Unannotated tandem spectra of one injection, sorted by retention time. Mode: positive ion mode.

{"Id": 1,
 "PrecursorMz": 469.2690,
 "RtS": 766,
 "ms2": [[429.335, 36], [429.289, 88], [428.297, 98], [384.707, 100], [315.183, 46], [303.202, 34], [297.277, 39], [258.826, 32], [246.156, 41], [220.226, 53], [187.138, 42], [178.122, 66], [133.090, 36], [104.060, 47]]}

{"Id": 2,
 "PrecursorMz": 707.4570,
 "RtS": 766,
 "ms2": [[707.465, 100], [690.418, 6], [667.247, 5], [665.363, 5], [663.475, 21], [583.354, 7], [537.323, 7], [515.351, 9], [490.233, 5], [451.259, 6], [272.944, 5], [250.179, 5], [217.053, 7], [125.029, 5]]}

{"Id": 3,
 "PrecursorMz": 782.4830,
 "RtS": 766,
 "ms2": [[764.369, 7], [743.413, 7], [702.075, 6], [675.399, 8], [490.660, 7], [463.247, 6], [423.282, 5], [413.276, 10], [393.332, 11], [393.302, 100], [239.868, 9], [177.122, 9], [134.059, 6], [112.115, 6]]}

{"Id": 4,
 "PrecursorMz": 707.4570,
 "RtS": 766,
 "ms2": [[680.417, 100], [649.426, 68], [640.515, 57], [585.648, 57], [584.440, 57], [563.187, 57], [555.760, 57], [552.333, 65], [526.245, 59], [489.318, 65], [409.257, 54], [403.126, 62], [375.073, 59], [96.952, 84]]}

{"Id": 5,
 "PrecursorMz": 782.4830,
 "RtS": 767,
 "ms2": [[782.485, 39], [741.554, 8], [736.117, 6], [694.295, 7], [615.314, 7], [413.322, 6], [413.267, 56], [393.311, 27], [393.296, 100], [365.888, 5], [239.862, 7], [195.152, 11], [115.073, 5], [59.050, 7]]}

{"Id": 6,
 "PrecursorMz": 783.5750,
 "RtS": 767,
 "ms2": [[767.186, 4], [751.507, 7], [724.452, 6], [637.388, 6], [625.413, 16], [513.025, 5], [424.488, 5], [414.275, 5], [413.268, 50], [394.296, 8], [393.299, 100], [262.228, 6], [225.155, 6]]}

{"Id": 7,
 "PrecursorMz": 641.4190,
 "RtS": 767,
 "ms2": [[641.423, 100], [630.342, 4], [598.257, 3], [593.408, 4], [563.442, 4], [551.610, 4], [390.219, 4], [343.148, 5], [335.205, 6], [315.161, 4], [283.061, 5], [229.900, 5], [191.107, 5], [85.096, 3]]}

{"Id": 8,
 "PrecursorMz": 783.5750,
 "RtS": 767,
 "ms2": [[699.500, 8], [699.469, 9], [578.527, 8], [478.253, 31], [469.363, 19], [447.020, 14], [414.287, 8], [414.267, 28], [413.268, 63], [394.306, 26], [394.285, 11], [393.295, 100], [362.225, 7], [265.186, 8]]}

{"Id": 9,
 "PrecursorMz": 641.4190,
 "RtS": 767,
 "ms2": [[601.286, 51], [585.284, 44], [582.388, 100], [523.009, 51], [450.734, 44], [443.281, 71], [413.264, 44], [331.250, 49], [318.123, 62], [287.275, 49], [279.195, 67], [227.200, 51], [215.906, 53], [213.230, 60]]}

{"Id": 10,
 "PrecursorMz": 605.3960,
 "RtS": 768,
 "ms2": [[603.327, 38], [570.424, 43], [476.202, 32], [475.356, 69], [408.063, 34], [407.262, 57], [397.171, 92], [363.150, 46], [339.237, 77], [259.124, 59], [255.152, 42], [248.741, 100], [171.098, 38], [82.946, 36]]}

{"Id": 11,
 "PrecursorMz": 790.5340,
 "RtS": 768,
 "ms2": [[749.889, 36], [744.441, 51], [723.634, 47], [665.263, 40], [661.340, 42], [580.151, 38], [570.818, 70], [538.294, 36], [537.325, 38], [521.365, 100], [414.267, 40], [310.285, 64], [244.170, 59], [185.117, 60]]}

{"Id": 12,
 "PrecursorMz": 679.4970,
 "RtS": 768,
 "ms2": [[677.811, 36], [639.363, 32], [623.435, 50], [620.380, 32], [611.368, 31], [509.058, 36], [470.965, 29], [421.185, 28], [419.876, 28], [413.286, 100], [409.302, 29], [368.260, 28], [300.170, 29], [285.216, 28]]}

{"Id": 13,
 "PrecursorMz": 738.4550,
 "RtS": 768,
 "ms2": [[738.458, 100], [736.894, 7], [719.143, 6], [686.439, 8], [652.430, 8], [608.934, 7], [469.817, 5], [408.131, 5], [358.222, 7], [337.248, 8], [244.091, 7], [189.168, 5], [140.068, 5], [133.089, 7]]}

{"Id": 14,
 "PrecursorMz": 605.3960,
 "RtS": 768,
 "ms2": [[605.388, 100], [588.227, 40], [552.652, 42], [527.386, 43], [475.349, 48], [442.385, 30], [438.724, 30], [438.273, 66], [349.240, 32], [311.121, 81], [311.043, 30], [291.050, 50], [258.186, 30], [136.124, 45]]}

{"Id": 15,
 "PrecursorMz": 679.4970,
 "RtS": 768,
 "ms2": [[662.386, 57], [660.417, 50], [652.413, 100], [643.134, 44], [638.420, 70], [585.268, 43], [441.241, 56], [437.973, 41], [413.276, 41], [413.247, 70], [385.191, 48], [333.159, 57], [177.113, 41], [175.106, 43]]}

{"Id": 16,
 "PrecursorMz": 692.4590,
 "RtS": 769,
 "ms2": [[692.450, 100], [675.677, 29], [654.354, 21], [652.437, 19], [650.913, 21], [646.434, 18], [600.939, 22], [563.966, 20], [519.275, 17], [517.241, 16], [457.141, 17], [441.269, 19], [396.118, 19], [214.090, 18]]}

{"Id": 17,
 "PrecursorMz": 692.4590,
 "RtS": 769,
 "ms2": [[692.465, 100], [674.767, 7], [674.528, 6], [664.966, 9], [656.247, 7], [632.495, 6], [632.302, 6], [629.418, 6], [619.397, 6], [566.250, 7], [561.449, 8], [379.989, 6], [347.195, 6], [103.075, 6]]}

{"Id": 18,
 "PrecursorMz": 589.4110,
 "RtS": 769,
 "ms2": [[586.379, 42], [571.280, 72], [528.845, 100], [481.151, 44], [439.300, 36], [301.825, 38], [281.088, 38], [252.136, 47], [220.000, 39], [217.198, 34], [157.100, 31], [151.075, 56], [132.074, 34], [121.107, 56]]}

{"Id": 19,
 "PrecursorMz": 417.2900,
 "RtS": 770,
 "ms2": [[400.399, 76], [399.318, 88], [391.148, 57], [247.213, 62], [243.211, 52], [230.197, 59], [229.076, 50], [203.087, 57], [191.180, 50], [191.078, 67], [175.113, 64], [155.089, 57], [149.137, 52], [113.129, 100]]}

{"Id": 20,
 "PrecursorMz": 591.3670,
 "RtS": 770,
 "ms2": [[591.375, 100], [588.532, 7], [532.235, 6], [513.031, 6], [509.804, 7], [507.151, 7], [461.264, 7], [454.365, 7], [438.248, 7], [392.231, 6], [273.226, 6], [264.978, 7], [256.161, 9], [117.090, 8]]}

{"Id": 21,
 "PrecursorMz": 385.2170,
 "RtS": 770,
 "ms2": [[368.228, 16], [309.262, 15], [274.121, 20], [273.128, 58], [273.117, 65], [243.171, 14], [189.050, 14], [188.087, 31], [177.132, 22], [161.001, 24], [160.994, 100], [137.132, 20], [105.073, 16], [102.016, 24]]}

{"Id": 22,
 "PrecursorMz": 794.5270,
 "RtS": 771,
 "ms2": [[794.518, 100], [772.532, 30], [753.447, 15], [731.391, 15], [675.466, 20], [651.941, 17], [551.101, 18], [539.320, 18], [429.848, 21], [403.317, 15], [389.247, 13], [296.995, 16], [285.181, 12], [259.090, 15]]}

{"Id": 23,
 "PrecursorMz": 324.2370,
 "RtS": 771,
 "ms2": [[324.239, 48], [309.254, 25], [295.234, 34], [285.106, 25], [283.264, 100], [218.116, 25], [214.158, 25], [197.139, 31], [167.081, 44], [157.108, 60], [148.119, 33], [118.072, 28], [93.038, 40], [86.097, 30]]}

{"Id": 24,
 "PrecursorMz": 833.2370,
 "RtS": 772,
 "ms2": [[833.248, 31], [815.699, 8], [771.990, 18], [578.135, 7], [504.117, 8], [503.127, 7], [430.083, 11], [370.137, 9], [357.074, 12], [356.073, 16], [355.070, 100], [282.060, 10], [281.041, 9], [221.084, 22]]}

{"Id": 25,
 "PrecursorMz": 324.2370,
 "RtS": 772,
 "ms2": [[308.169, 36], [283.259, 100], [267.025, 38], [261.926, 43], [253.172, 33], [247.095, 35], [224.157, 74], [200.134, 33], [189.124, 40], [185.097, 27], [185.053, 34], [181.086, 27], [171.103, 27], [155.082, 30]]}

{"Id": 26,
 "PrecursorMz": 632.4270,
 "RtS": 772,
 "ms2": [[592.411, 50], [591.391, 41], [575.363, 100], [564.439, 41], [550.986, 43], [516.254, 76], [497.245, 72], [448.387, 36], [405.037, 36], [347.691, 43], [282.148, 79], [276.160, 66], [263.161, 38], [175.204, 36]]}

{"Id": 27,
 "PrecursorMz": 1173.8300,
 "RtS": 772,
 "ms2": [[1173.817, 100], [1143.855, 4], [1136.697, 5], [1117.724, 4], [1093.112, 6], [1035.911, 5], [1030.937, 13], [1017.733, 14], [893.605, 4], [813.498, 5], [387.223, 5], [363.192, 4], [307.142, 5]]}

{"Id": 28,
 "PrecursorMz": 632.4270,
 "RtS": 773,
 "ms2": [[615.325, 91], [556.382, 100], [515.258, 75], [475.397, 88], [473.212, 88], [462.957, 69], [435.217, 84], [373.080, 81], [333.284, 66], [313.220, 75], [289.165, 75], [256.910, 78], [256.127, 75], [213.115, 75]]}

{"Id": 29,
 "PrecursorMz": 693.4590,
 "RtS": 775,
 "ms2": [[693.452, 100], [653.340, 11], [579.005, 11], [560.400, 11], [505.344, 14], [423.113, 17], [340.175, 14], [312.080, 13], [275.088, 12], [263.183, 10], [259.176, 11], [251.201, 17], [209.095, 12], [145.123, 15]]}

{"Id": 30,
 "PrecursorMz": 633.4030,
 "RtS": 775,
 "ms2": [[616.123, 100], [593.384, 40], [579.326, 51], [552.946, 38], [545.299, 57], [289.129, 57], [279.072, 55], [250.172, 43], [223.242, 38], [219.125, 49], [125.129, 36], [107.965, 40], [95.090, 38], [85.061, 43]]}

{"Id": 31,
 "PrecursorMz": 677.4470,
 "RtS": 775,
 "ms2": [[669.417, 66], [592.239, 66], [558.917, 61], [556.313, 78], [537.498, 88], [532.709, 78], [521.328, 100], [507.342, 49], [425.084, 51], [408.295, 73], [310.206, 63], [233.190, 49], [117.094, 54], [116.082, 63]]}

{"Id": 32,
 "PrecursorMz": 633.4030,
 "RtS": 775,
 "ms2": [[615.455, 42], [607.367, 71], [603.417, 65], [577.275, 96], [561.376, 58], [548.449, 58], [548.408, 44], [534.348, 100], [527.436, 56], [405.206, 44], [382.367, 56], [376.803, 65], [282.041, 46], [219.156, 40]]}

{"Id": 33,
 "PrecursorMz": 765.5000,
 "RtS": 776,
 "ms2": [[747.472, 58], [678.970, 40], [673.476, 50], [672.500, 39], [601.256, 42], [598.345, 36], [521.814, 55], [445.198, 42], [423.319, 37], [309.169, 53], [227.122, 65], [215.165, 39], [207.083, 39], [114.098, 100]]}

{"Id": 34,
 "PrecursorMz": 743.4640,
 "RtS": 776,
 "ms2": [[743.471, 100], [704.328, 12], [648.911, 8], [646.241, 6], [622.432, 11], [599.622, 6], [590.557, 6], [544.869, 7], [430.171, 6], [421.295, 8], [337.068, 6], [329.144, 6], [302.094, 6], [176.125, 6]]}

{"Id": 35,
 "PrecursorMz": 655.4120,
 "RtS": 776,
 "ms2": [[655.421, 100], [619.422, 5], [619.060, 6], [619.030, 6], [610.397, 7], [590.986, 8], [552.361, 7], [512.402, 5], [447.300, 9], [324.093, 6], [311.297, 7], [236.893, 6], [233.080, 7], [175.127, 5]]}

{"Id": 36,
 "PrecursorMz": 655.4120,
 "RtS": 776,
 "ms2": [[655.418, 100], [643.522, 6], [632.448, 24], [619.447, 5], [615.386, 17], [599.485, 8], [565.414, 9], [553.234, 5], [500.978, 5], [445.264, 14], [328.207, 6], [233.168, 5], [185.076, 7], [117.091, 9]]}

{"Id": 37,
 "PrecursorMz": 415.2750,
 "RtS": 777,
 "ms2": [[415.272, 31], [357.207, 31], [334.228, 60], [313.196, 78], [303.236, 34], [291.188, 54], [271.156, 49], [227.108, 35], [177.023, 40], [175.057, 65], [149.147, 100], [147.113, 34], [136.091, 41], [93.072, 43]]}

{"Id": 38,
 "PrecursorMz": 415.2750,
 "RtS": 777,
 "ms2": [[398.305, 100], [369.329, 46], [365.325, 50], [363.306, 61], [341.239, 41], [305.132, 48], [287.172, 50], [279.217, 56], [213.127, 44], [164.085, 41], [159.119, 44], [125.132, 81], [95.083, 46], [83.085, 44]]}

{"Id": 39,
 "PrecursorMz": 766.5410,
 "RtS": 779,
 "ms2": [[766.548, 100], [747.829, 5], [616.550, 9], [600.377, 8], [551.934, 5], [492.261, 6], [424.282, 5], [343.111, 5], [233.918, 5], [195.120, 5], [175.133, 8], [170.147, 5], [140.069, 5], [107.086, 6]]}

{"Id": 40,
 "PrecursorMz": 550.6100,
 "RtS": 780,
 "ms2": [[524.347, 39], [524.177, 43], [523.299, 51], [505.364, 85], [462.905, 62], [441.241, 36], [431.310, 84], [408.825, 38], [306.337, 85], [289.144, 39], [282.277, 79], [263.170, 54], [175.947, 38], [133.038, 100]]}

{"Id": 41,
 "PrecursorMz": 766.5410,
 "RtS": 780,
 "ms2": [[724.348, 63], [714.486, 49], [655.979, 61], [638.349, 51], [608.381, 49], [590.517, 98], [541.650, 88], [438.202, 56], [429.108, 59], [380.264, 88], [336.333, 100], [177.163, 56], [161.134, 63], [150.088, 46]]}

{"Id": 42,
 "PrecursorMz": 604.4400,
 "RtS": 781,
 "ms2": [[547.437, 53], [532.288, 60], [522.967, 58], [521.427, 53], [430.265, 73], [361.322, 91], [359.263, 62], [292.190, 60], [275.167, 49], [273.110, 58], [266.159, 64], [221.141, 100], [212.106, 51], [204.988, 60]]}

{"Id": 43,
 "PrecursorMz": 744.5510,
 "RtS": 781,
 "ms2": [[726.535, 8], [717.492, 8], [709.463, 15], [700.497, 9], [693.463, 15], [610.449, 9], [604.521, 17], [568.528, 100], [551.514, 16], [550.524, 74], [488.423, 10], [390.307, 13], [375.273, 8], [139.918, 11]]}

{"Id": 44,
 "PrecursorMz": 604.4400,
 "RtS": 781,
 "ms2": [[587.427, 41], [572.393, 47], [567.409, 53], [559.396, 100], [501.473, 41], [475.340, 49], [411.324, 55], [395.151, 45], [344.221, 49], [329.164, 45], [321.083, 41], [295.176, 41], [288.182, 47], [268.147, 41]]}

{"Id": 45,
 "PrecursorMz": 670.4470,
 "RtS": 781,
 "ms2": [[670.455, 100], [634.452, 5], [616.966, 5], [612.346, 7], [383.222, 4], [337.797, 4], [331.998, 4], [312.295, 6], [311.314, 4], [311.291, 4], [308.248, 5], [283.260, 6], [229.208, 5], [182.906, 4]]}

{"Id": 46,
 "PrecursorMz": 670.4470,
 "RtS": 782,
 "ms2": [[670.453, 100], [640.385, 2], [612.484, 2], [588.974, 3], [570.249, 2], [544.399, 2], [525.458, 2], [518.847, 10], [474.493, 2], [394.192, 4], [359.184, 4], [283.266, 7], [179.079, 2], [90.015, 2]]}

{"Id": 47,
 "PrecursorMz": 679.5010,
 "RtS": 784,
 "ms2": [[661.376, 100], [644.334, 56], [639.497, 64], [581.074, 92], [516.354, 69], [485.249, 50], [434.203, 81], [421.287, 56], [320.213, 56], [269.189, 69], [239.104, 92], [237.189, 56], [179.148, 78], [121.103, 86]]}

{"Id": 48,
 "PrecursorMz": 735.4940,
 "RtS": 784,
 "ms2": [[735.504, 100], [733.279, 3], [700.474, 4], [695.910, 4], [561.360, 4], [532.458, 4], [501.064, 3], [473.144, 4], [460.881, 5], [459.202, 4], [344.243, 4], [227.142, 3], [225.116, 10], [151.114, 5]]}

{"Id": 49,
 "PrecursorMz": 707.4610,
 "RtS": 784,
 "ms2": [[707.460, 100], [688.799, 37], [663.465, 41], [662.467, 27], [607.397, 44], [558.306, 27], [538.211, 42], [530.270, 26], [526.297, 31], [520.926, 35], [356.290, 35], [311.312, 50], [201.128, 31], [163.151, 25]]}

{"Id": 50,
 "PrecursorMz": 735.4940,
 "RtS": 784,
 "ms2": [[735.500, 100], [693.486, 5], [692.487, 5], [647.476, 5], [580.363, 6], [565.324, 7], [557.257, 5], [525.437, 6], [516.299, 8], [438.237, 5], [412.838, 5], [367.311, 5], [340.155, 5], [205.089, 7]]}

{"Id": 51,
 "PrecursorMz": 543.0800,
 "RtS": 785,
 "ms2": [[529.501, 33], [502.231, 63], [498.299, 48], [485.312, 43], [459.385, 40], [439.353, 33], [424.284, 41], [422.327, 33], [355.250, 40], [343.149, 32], [331.084, 33], [282.324, 59], [213.125, 33], [120.098, 100]]}

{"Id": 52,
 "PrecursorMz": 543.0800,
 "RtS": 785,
 "ms2": [[526.425, 40], [525.393, 40], [458.328, 100], [402.190, 49], [369.182, 40], [343.053, 44], [334.258, 73], [316.207, 40], [283.040, 40], [210.027, 84], [209.126, 53], [194.100, 47], [57.066, 60]]}

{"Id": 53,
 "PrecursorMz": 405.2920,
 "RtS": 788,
 "ms2": [[371.184, 54], [365.226, 92], [324.212, 67], [267.190, 50], [263.099, 58], [205.104, 58], [191.100, 48], [184.978, 71], [182.023, 46], [146.108, 100], [136.127, 63], [132.988, 50], [116.996, 69], [71.086, 50]]}

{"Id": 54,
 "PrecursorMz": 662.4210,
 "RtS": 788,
 "ms2": [[644.408, 29], [621.343, 32], [615.481, 64], [607.387, 29], [552.468, 37], [551.330, 100], [547.460, 41], [406.102, 29], [343.194, 33], [341.827, 43], [337.146, 33], [299.204, 33], [101.061, 38], [62.986, 84]]}

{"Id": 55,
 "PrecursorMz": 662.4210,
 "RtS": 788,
 "ms2": [[662.425, 100], [621.431, 28], [599.358, 19], [551.341, 21], [550.535, 16], [535.687, 10], [527.308, 18], [434.125, 10], [378.225, 15], [321.218, 30], [317.175, 10], [268.217, 14], [239.154, 14], [183.059, 10]]}

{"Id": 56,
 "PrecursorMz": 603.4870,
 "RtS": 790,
 "ms2": [[586.459, 34], [569.449, 70], [557.478, 66], [527.237, 33], [522.926, 100], [470.383, 39], [460.451, 44], [330.168, 38], [329.178, 33], [309.225, 47], [259.192, 34], [199.150, 55], [165.128, 34], [95.082, 31]]}

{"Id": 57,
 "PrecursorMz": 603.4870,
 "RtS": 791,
 "ms2": [[603.487, 100], [559.294, 9], [551.356, 10], [545.261, 9], [532.391, 10], [468.355, 8], [436.207, 8], [404.329, 18], [404.308, 13], [355.229, 15], [281.226, 11], [224.098, 9], [147.084, 8], [106.965, 9]]}

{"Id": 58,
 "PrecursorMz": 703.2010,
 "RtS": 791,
 "ms2": [[430.097, 22], [429.106, 19], [373.106, 18], [372.122, 21], [372.101, 33], [372.089, 17], [357.065, 23], [356.086, 29], [356.070, 58], [355.069, 100], [342.020, 18], [282.058, 18], [281.052, 19], [223.066, 27]]}

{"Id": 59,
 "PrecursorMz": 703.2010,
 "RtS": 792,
 "ms2": [[446.122, 31], [445.125, 29], [430.086, 60], [429.080, 29], [373.102, 34], [372.105, 71], [371.110, 28], [371.095, 39], [357.073, 49], [356.071, 87], [355.070, 100], [342.018, 37], [341.015, 32], [281.055, 68]]}

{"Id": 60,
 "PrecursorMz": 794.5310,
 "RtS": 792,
 "ms2": [[794.522, 100], [713.961, 13], [709.175, 34], [659.852, 27], [592.335, 18], [574.284, 14], [551.307, 12], [542.651, 21], [521.392, 12], [516.977, 12], [500.279, 21], [485.379, 13], [357.240, 13], [267.108, 17]]}

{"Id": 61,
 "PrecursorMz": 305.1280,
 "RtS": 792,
 "ms2": [[265.032, 22], [264.184, 26], [255.129, 22], [249.161, 28], [248.996, 100], [244.124, 21], [173.096, 21], [136.114, 24], [135.054, 23], [121.062, 19], [88.018, 21]]}

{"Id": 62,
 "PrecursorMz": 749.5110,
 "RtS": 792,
 "ms2": [[731.517, 41], [722.415, 52], [707.878, 48], [707.417, 54], [635.412, 87], [617.221, 44], [561.422, 35], [561.398, 35], [548.510, 39], [465.244, 33], [386.224, 100], [349.240, 33], [291.208, 33], [277.136, 44]]}

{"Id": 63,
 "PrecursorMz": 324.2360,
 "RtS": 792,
 "ms2": [[285.104, 54], [284.283, 33], [283.051, 100], [282.224, 37], [265.023, 84], [263.183, 36], [255.115, 42], [250.981, 63], [225.169, 36], [222.140, 55], [221.086, 30], [211.138, 29], [121.099, 40], [115.963, 36]]}

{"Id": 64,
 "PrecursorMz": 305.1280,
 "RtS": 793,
 "ms2": [[265.031, 100], [265.019, 55], [259.016, 16], [250.977, 16], [248.982, 16], [247.159, 25], [223.977, 16], [222.080, 17], [205.179, 20], [168.110, 16], [109.107, 39], [95.083, 15], [91.050, 15], [81.070, 23]]}

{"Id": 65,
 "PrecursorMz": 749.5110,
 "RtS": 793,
 "ms2": [[749.516, 100], [691.487, 10], [687.549, 6], [538.417, 6], [536.331, 7], [383.198, 5], [361.224, 5], [158.957, 5], [59.050, 5]]}

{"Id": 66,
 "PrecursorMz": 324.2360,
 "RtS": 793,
 "ms2": [[285.008, 31], [283.259, 14], [283.054, 100], [281.215, 15], [281.139, 16], [280.046, 60], [267.004, 16], [266.994, 34], [265.010, 18], [250.971, 59], [235.102, 25], [225.144, 13], [181.085, 13], [167.082, 20]]}

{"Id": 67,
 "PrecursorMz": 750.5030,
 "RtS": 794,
 "ms2": [[746.607, 52], [694.643, 35], [660.518, 37], [623.487, 34], [579.379, 100], [469.080, 63], [461.089, 32], [426.265, 39], [409.381, 44], [380.057, 34], [296.281, 34], [295.068, 47], [244.124, 35], [93.068, 32]]}

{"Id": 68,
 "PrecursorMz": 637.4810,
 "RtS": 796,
 "ms2": [[637.490, 100], [593.636, 17], [593.599, 24], [582.248, 13], [578.373, 23], [576.396, 12], [575.542, 12], [391.397, 11], [367.159, 22], [310.307, 50], [300.106, 13], [241.250, 13], [152.110, 12], [121.101, 10]]}

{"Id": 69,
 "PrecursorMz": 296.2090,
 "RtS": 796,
 "ms2": [[268.081, 33], [256.270, 100], [244.119, 35], [238.160, 35], [227.184, 42], [202.057, 41], [199.137, 42], [198.134, 42], [147.020, 35], [120.097, 61], [116.050, 38], [100.073, 58], [83.084, 52], [81.068, 59]]}

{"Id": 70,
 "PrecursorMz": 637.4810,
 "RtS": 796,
 "ms2": [[595.379, 62], [518.427, 73], [419.206, 49], [411.248, 100], [377.301, 49], [373.734, 51], [355.176, 49], [297.112, 49], [171.142, 73], [143.094, 68]]}

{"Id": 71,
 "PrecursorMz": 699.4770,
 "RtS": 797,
 "ms2": [[633.409, 58], [617.059, 100], [591.436, 53], [569.461, 63], [549.367, 55], [529.035, 53], [496.169, 61], [489.831, 53], [455.290, 58], [387.216, 100], [371.191, 55], [300.095, 68], [253.207, 66], [151.072, 68]]}

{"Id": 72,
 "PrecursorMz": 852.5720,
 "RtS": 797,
 "ms2": [[852.574, 100], [818.529, 7], [759.483, 12], [543.039, 10], [383.237, 10], [371.121, 12], [371.091, 12], [357.082, 10], [355.073, 9], [297.085, 8], [281.042, 8], [223.064, 26], [209.027, 20], [174.123, 7]]}

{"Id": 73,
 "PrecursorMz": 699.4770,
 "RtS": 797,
 "ms2": [[699.471, 100], [659.302, 5], [655.379, 5], [618.572, 5], [615.463, 4], [528.375, 5], [515.224, 7], [356.185, 5], [353.235, 4], [307.195, 4], [299.214, 6], [293.094, 4], [186.121, 4], [137.092, 5]]}

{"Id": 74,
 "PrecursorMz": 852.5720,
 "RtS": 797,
 "ms2": [[852.580, 100], [811.969, 10], [808.417, 7], [754.377, 7], [701.395, 6], [601.447, 6], [580.459, 7], [534.262, 7], [445.115, 10], [441.310, 7], [356.081, 14], [355.149, 7], [282.064, 8], [237.187, 8]]}

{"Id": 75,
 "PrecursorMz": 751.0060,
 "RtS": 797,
 "ms2": [[751.012, 100], [733.371, 17], [592.507, 22], [580.326, 39], [551.336, 19], [221.136, 49], [217.135, 40], [215.074, 19], [161.096, 28]]}

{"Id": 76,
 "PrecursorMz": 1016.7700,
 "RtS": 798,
 "ms2": [[969.662, 24], [954.662, 22], [935.914, 48], [767.490, 36], [657.745, 22], [642.202, 62], [624.989, 31], [560.497, 22], [552.494, 24], [227.215, 62], [227.201, 100]]}

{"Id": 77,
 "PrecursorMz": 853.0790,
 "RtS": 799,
 "ms2": [[755.598, 43], [546.330, 67], [474.366, 50], [473.908, 71], [447.107, 47], [443.084, 41], [431.100, 51], [430.097, 91], [377.223, 48], [372.109, 59], [347.247, 100], [341.017, 41], [223.069, 50], [208.029, 41]]}

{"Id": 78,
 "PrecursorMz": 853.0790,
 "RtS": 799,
 "ms2": [[853.082, 100], [833.831, 11], [564.482, 5], [539.322, 5], [517.352, 4], [447.113, 5], [446.143, 19], [437.316, 5], [430.089, 4], [425.316, 6], [371.097, 9], [225.056, 5], [223.069, 7], [192.099, 8]]}

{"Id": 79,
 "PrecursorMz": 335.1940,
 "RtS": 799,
 "ms2": [[306.190, 64], [300.266, 100], [283.202, 42], [279.110, 30], [262.133, 47], [259.038, 37], [255.133, 31], [236.097, 44], [211.136, 34], [172.091, 66], [164.069, 31], [135.997, 30], [134.093, 41], [81.072, 69]]}

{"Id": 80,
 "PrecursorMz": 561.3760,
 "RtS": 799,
 "ms2": [[543.411, 33], [519.389, 49], [439.803, 44], [432.407, 34], [351.180, 41], [334.277, 30], [329.260, 38], [290.965, 62], [267.204, 38], [261.259, 36], [259.172, 100], [233.173, 39], [195.102, 38], [166.089, 31]]}

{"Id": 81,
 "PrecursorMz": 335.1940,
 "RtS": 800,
 "ms2": [[307.223, 40], [300.273, 40], [299.233, 100], [294.173, 60], [293.222, 52], [280.162, 40], [264.187, 66], [261.153, 82], [216.175, 40], [181.155, 46], [172.106, 44], [165.050, 50], [147.068, 70], [84.054, 40]]}

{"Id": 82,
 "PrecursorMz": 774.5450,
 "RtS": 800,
 "ms2": [[774.553, 100], [747.409, 6], [633.868, 6], [507.382, 5], [457.079, 5], [421.287, 7], [399.197, 5], [357.244, 6], [306.197, 6], [271.154, 8], [265.167, 7], [114.117, 6]]}

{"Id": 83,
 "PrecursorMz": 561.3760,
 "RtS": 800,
 "ms2": [[544.348, 41], [527.448, 41], [520.406, 41], [520.328, 47], [395.084, 51], [364.188, 51], [355.300, 45], [336.293, 55], [289.098, 41], [283.282, 84], [280.215, 47], [275.084, 43], [245.001, 67], [195.133, 100]]}

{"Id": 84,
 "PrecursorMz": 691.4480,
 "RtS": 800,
 "ms2": [[673.538, 51], [646.415, 62], [609.963, 60], [602.481, 53], [543.425, 53], [528.127, 60], [521.407, 67], [463.391, 100], [355.162, 73], [342.264, 62], [284.270, 53], [283.270, 64], [166.126, 82], [100.119, 58]]}

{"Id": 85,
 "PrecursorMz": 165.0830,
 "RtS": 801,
 "ms2": [[150.044, 5], [139.053, 6], [137.098, 9], [133.072, 10], [124.087, 100], [123.079, 17], [120.081, 4], [116.062, 6], [109.060, 5], [103.056, 5], [99.022, 5], [96.075, 5], [84.045, 5], [77.036, 7]]}

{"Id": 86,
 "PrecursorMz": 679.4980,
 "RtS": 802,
 "ms2": [[661.414, 33], [649.284, 33], [639.561, 33], [607.391, 49], [562.438, 36], [517.469, 33], [483.380, 100], [402.265, 38], [383.224, 71], [228.160, 33], [211.071, 42], [196.133, 35], [179.115, 84], [159.119, 40]]}

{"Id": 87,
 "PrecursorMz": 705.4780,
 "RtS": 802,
 "ms2": [[688.488, 48], [664.457, 43], [624.949, 43], [604.318, 59], [533.405, 55], [449.317, 100], [448.342, 64], [356.079, 68], [264.160, 43], [161.138, 50], [158.153, 41], [121.101, 45], [118.096, 57], [115.071, 45]]}

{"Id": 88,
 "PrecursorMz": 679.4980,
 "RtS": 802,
 "ms2": [[643.597, 79], [634.356, 42], [607.395, 88], [587.367, 44], [579.443, 54], [569.379, 42], [525.782, 60], [408.340, 79], [383.316, 44], [382.325, 44], [379.185, 58], [326.177, 100], [292.239, 60], [73.071, 42]]}

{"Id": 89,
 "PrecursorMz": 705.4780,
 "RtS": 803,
 "ms2": [[662.530, 45], [620.512, 49], [619.479, 53], [615.401, 47], [607.416, 100], [549.400, 53], [548.378, 74], [505.269, 49], [455.553, 49], [430.096, 45], [396.312, 62], [320.294, 60], [313.229, 49], [159.085, 91]]}

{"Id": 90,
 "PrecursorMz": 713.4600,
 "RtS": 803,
 "ms2": [[713.470, 100], [652.428, 6], [614.977, 7], [453.368, 7], [386.182, 7], [382.146, 10], [367.264, 6], [303.208, 9], [299.194, 9], [275.164, 7], [239.237, 7], [137.105, 7], [117.093, 6], [115.077, 7]]}

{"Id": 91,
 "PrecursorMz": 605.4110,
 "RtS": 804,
 "ms2": [[575.376, 40], [545.479, 45], [505.029, 38], [437.310, 47], [391.227, 36], [373.164, 38], [325.185, 42], [279.171, 89], [261.120, 38], [184.986, 36], [182.084, 60], [173.116, 44], [148.115, 100], [145.101, 36]]}

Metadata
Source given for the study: cover crops
Preparation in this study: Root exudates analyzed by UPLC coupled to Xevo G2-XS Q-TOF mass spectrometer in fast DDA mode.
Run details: material: root exudate
Project: CoverCrop RootExudates LCMS/MS DDA
Accession: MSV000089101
